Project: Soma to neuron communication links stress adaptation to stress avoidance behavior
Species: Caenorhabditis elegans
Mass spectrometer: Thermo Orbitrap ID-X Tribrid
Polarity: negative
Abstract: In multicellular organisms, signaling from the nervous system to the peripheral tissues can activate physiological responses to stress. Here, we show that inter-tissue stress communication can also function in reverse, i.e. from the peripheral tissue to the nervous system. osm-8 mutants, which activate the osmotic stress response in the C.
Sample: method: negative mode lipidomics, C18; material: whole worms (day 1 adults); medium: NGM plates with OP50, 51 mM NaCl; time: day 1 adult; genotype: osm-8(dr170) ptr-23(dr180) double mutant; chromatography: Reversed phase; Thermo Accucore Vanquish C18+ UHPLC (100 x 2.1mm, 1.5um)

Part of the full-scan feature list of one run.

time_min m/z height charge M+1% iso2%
6.06 887.5009 2.2e5 1 77 48
6.06 565.2844 1.6e5 - - -
6.06 589.3052 1.1e5 - - -
6.06 533.2605 1.1e5 - - -
6.06 557.2401 1.0e5 - - -
6.06 603.3209 9.8e4 - - -
6.06 495.4415 8.3e4 - - -
6.06 421.2438 5.4e4 - - -
6.06 447.2404 5.2e4 - - -
6.06 409.3319 4.9e4 - - -
6.06 411.2021 4.7e4 - - -
6.06 499.2544 4.0e4 - - -
6.08 940.5304 2.4e5 1 61 -
6.08 427.2146 2.3e5 1 32 -
6.08 861.5035 6.8e4 - - -
6.08 842.5543 6.3e4 - - -
6.08 370.3041 5.4e4 - - -
6.08 346.2596 5.1e4 - - -
6.08 551.3072 4.8e4 - - -
6.08 519.2633 4.4e4 - - -
6.08 485.3116 4.3e4 - - -
6.08 593.2817 4.1e4 - - -
6.08 1022.5335 4.1e4 - - -
6.11 465.4311 1.8e5 1 33 -
6.11 782.4969 1.6e5 1 45 -
6.11 698.5359 1.2e5 1 49 -
6.11 390.3124 5.9e4 - - -
6.11 790.5233 4.8e4 - - -
6.11 573.3277 4.2e4 - - -
6.11 397.2591 3.9e4 - - -
6.13 882.5492 1.9e5 1 40 -
6.13 856.5695 8.6e4 - - -
6.13 575.3434 4.0e4 - - -
6.16 896.5647 7.9e4 - - -
6.16 764.4860 7.7e4 - - -
6.16 503.2136 7.4e4 - - -
6.18 808.5125 2.4e5 1 73 -
6.18 549.2916 6.5e4 - - -
6.21 454.3534 9.3e4 - - -
6.21 391.2333 7.0e4 - - -
6.21 747.5014 6.5e4 - - -
6.21 280.2362 5.5e4 - - -
6.21 369.2280 4.5e4 - - -
6.23 772.5122 2.6e5 1 44 -
6.23 447.2232 2.2e5 - - -
6.23 449.2389 1.0e5 - - -
6.23 301.0927 9.0e4 - - -
6.23 358.1952 7.0e4 - - -
6.23 355.1395 6.6e4 - - -
6.23 453.2339 6.0e4 - - -
6.23 392.2004 5.8e4 - - -
6.23 401.1448 4.3e4 - - -
6.23 551.2708 4.3e4 - - -
6.23 555.3898 3.9e4 - - -
6.26 301.1291 2.4e5 - - -
6.26 512.2445 2.0e5 - - -
6.26 580.3388 1.9e5 1 43 -
6.26 379.2519 1.6e5 - - -
6.26 461.1441 1.5e5 - - -
6.26 459.2234 1.4e5 - - -
6.26 531.2806 1.2e5 - - -
6.26 281.1393 1.0e5 - - -
6.26 521.2601 9.9e4 - - -
6.26 277.1293 9.9e4 - - -
6.26 334.1588 9.6e4 - - -
6.26 441.2527 9.5e4 - - -
6.26 436.1822 9.1e4 - - -
6.26 452.1770 8.5e4 - - -
6.26 881.5735 8.2e4 1 83 -
6.26 271.2278 8.1e4 - - -
6.26 451.2183 7.9e4 - - -
6.26 437.2391 7.7e4 - - -
6.26 325.1292 7.4e4 - - -
6.26 505.2289 7.2e4 - - -
6.26 510.2189 7.0e4 - - -
6.26 425.2757 6.8e4 - - -
6.26 454.1928 5.9e4 - - -
6.26 473.2025 5.9e4 - - -
6.26 388.1691 5.7e4 - - -
6.26 535.4732 4.0e4 - - -
6.29 625.5772 2.6e5 - - -
6.29 283.2777 2.5e5 - - -
6.29 463.3459 2.1e5 1 36 -
6.29 368.2417 1.4e5 - - -
6.29 283.2371 1.4e5 - - -
6.29 321.1554 1.3e5 - - -
6.29 671.5208 1.3e5 - - -
6.29 460.2242 1.1e5 - - -
6.29 261.0980 1.1e5 - - -
6.29 462.2422 8.2e4 - - -
6.29 481.2291 7.7e4 - - -
6.29 591.3021 6.5e4 - - -
6.29 469.2290 6.4e4 - - -
6.29 258.1062 6.3e4 - - -
6.29 459.2961 6.1e4 - - -
6.29 517.2287 5.9e4 - - -
6.29 453.3584 5.5e4 - - -
6.29 543.2807 5.1e4 - - -
6.29 485.3480 5.0e4 - - -
6.29 573.2913 4.8e4 - - -
